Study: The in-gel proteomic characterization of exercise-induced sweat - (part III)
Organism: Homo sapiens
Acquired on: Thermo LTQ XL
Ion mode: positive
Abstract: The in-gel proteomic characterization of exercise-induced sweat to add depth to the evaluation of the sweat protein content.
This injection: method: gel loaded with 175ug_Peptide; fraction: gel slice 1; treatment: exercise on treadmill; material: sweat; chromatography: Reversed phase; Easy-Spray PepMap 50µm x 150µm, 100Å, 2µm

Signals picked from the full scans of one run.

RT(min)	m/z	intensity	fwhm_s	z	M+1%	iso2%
52.76	1167.104	4.2e3	41	-	-	-
52.76	1294.093	3.9e3	29	-	-	-
52.76	1509.615	3.5e3	26	-	-	-
52.76	1492.770	3.5e3	38	-	-	-
52.82	1294.522	5.9e3	15	-	-	-
52.82	1390.983	5.2e3	28	-	-	-
52.84	1302.098	4.5e3	48	-	-	-
52.84	1139.212	4.2e3	24	-	-	-
52.90	1202.696	3.8e3	24	-	-	-
52.93	1132.580	7.2e3	29	-	-	-
52.93	445.257	6.3e3	47	-	-	-
52.93	1132.456	6.1e3	33	-	-	-
52.99	1555.304	7.7e3	30	-	-	-
52.99	1151.550	3.2e3	27	-	-	-
53.08	415.038	5.9e3	107	-	-	-
53.08	1333.691	5.0e3	24	-	-	-
53.08	429.090	3.5e3	55	-	-	-
53.13	351.233	1.6e4	20	1	35	-
53.13	369.243	1.2e4	20	-	-	-
53.13	387.254	7.5e3	20	-	-	-
53.13	1333.405	6.5e3	35	-	-	-
53.13	453.211	4.2e3	17	-	-	-
53.13	1521.612	3.7e3	20	-	-	-
53.16	1766.291	8.2e3	21	2	107	-
53.16	1155.724	5.4e3	24	-	-	-
53.16	461.222	4.2e3	23	-	-	-
53.22	1166.479	4.5e3	25	-	-	-
53.24	405.265	7.8e3	25	-	-	-
53.24	370.247	3.3e3	25	-	-	-
53.24	1301.524	2.6e3	14	-	-	-
53.27	1166.726	1.0e4	10	-	-	-
53.27	1766.540	5.2e3	34	2	125	-
53.27	1521.693	4.6e3	25	-	-	-
53.29	992.527	2.9e3	32	-	-	-
53.32	1492.766	5.1e3	26	-	-	-
53.32	1130.083	4.3e3	10	-	-	-
53.32	814.411	3.0e3	32	-	-	-
53.32	1046.570	2.9e3	25	-	-	-
53.38	1166.602	4.5e3	16	-	-	-
53.38	1263.630	3.1e3	13	-	-	-
53.41	1130.205	5.8e3	36	-	-	-
53.43	1291.949	5.5e3	13	-	-	-
53.43	413.267	4.3e3	71	-	-	-
53.49	441.210	1.1e4	16	-	-	-
53.49	1638.241	8.4e3	13	2	273	-
53.49	1139.337	4.1e3	41	2	70	-
53.58	1333.547	5.8e3	27	-	-	-
53.62	1116.384	1.2e4	24	-	-	-
53.62	1645.739	5.2e3	29	-	-	-
53.62	1115.983	1.1e4	15	-	-	-
53.62	1645.990	4.7e3	25	-	-	-
53.62	367.144	3.5e3	45	-	-	-
53.65	932.483	3.9e3	18	-	-	-
53.67	1139.086	1.0e4	17	-	-	-
53.67	1166.730	7.3e3	16	-	-	-
53.67	1291.808	4.1e3	25	-	-	-
53.75	1320.681	7.2e3	14	-	-	-
53.75	1724.576	4.2e3	27	-	-	-
53.77	379.172	1.2e4	65	-	-	-
53.77	353.231	9.1e3	32	-	-	-
53.77	1116.583	7.2e3	52	-	-	-
53.77	1263.645	6.0e3	14	-	-	-
53.77	1333.403	5.7e3	27	-	-	-
53.77	1333.117	5.2e3	35	-	-	-
53.81	1294.238	7.9e3	12	-	-	-
53.81	1556.137	5.7e3	11	-	-	-
53.81	1645.490	4.8e3	15	-	-	-
53.81	556.225	4.1e3	29	-	-	-
53.83	1132.706	5.9e3	16	-	-	-
53.83	1555.135	5.4e3	19	3	170	-
53.85	1333.261	8.0e3	43	-	-	-
53.85	1616.218	5.7e3	8	-	-	-
53.93	1261.507	4.0e3	10	-	-	-
53.93	380.175	3.6e3	33	-	-	-
53.93	385.257	3.6e3	32	-	-	-
53.97	445.257	5.2e3	23	-	-	-
53.97	356.071	4.3e3	38	-	-	-
53.97	1261.798	3.1e3	14	-	-	-
54.00	1164.600	6.4e3	32	-	-	-
54.06	1112.985	9.2e3	32	-	-	-
54.06	1139.212	5.9e3	11	-	-	-
54.12	1166.728	1.3e4	20	-	-	-
54.12	1141.711	4.0e3	14	-	-	-
54.15	1166.981	5.5e3	39	-	-	-
54.18	1555.805	5.1e3	26	-	-	-
54.25	1333.405	8.5e3	27	-	-	-
54.25	360.029	3.9e3	34	-	-	-
54.25	425.231	3.7e3	21	-	-	-
54.31	1139.336	6.4e3	14	-	-	-
54.34	1166.854	1.1e4	12	-	-	-
54.34	367.994	2.9e3	12	-	-	-
54.36	1291.951	4.0e3	29	-	-	-
54.36	1117.701	2.8e3	11	-	-	-
54.41	1116.384	1.2e4	15	-	-	-
54.41	1139.086	6.0e3	30	-	-	-
54.44	1333.117	5.9e3	29	-	-	-
54.44	362.172	3.7e3	38	-	-	-
54.45	1120.567	4.2e3	27	-	-	-
54.47	1112.985	9.1e3	30	-	-	-
54.47	1113.586	4.7e3	36	-	-	-
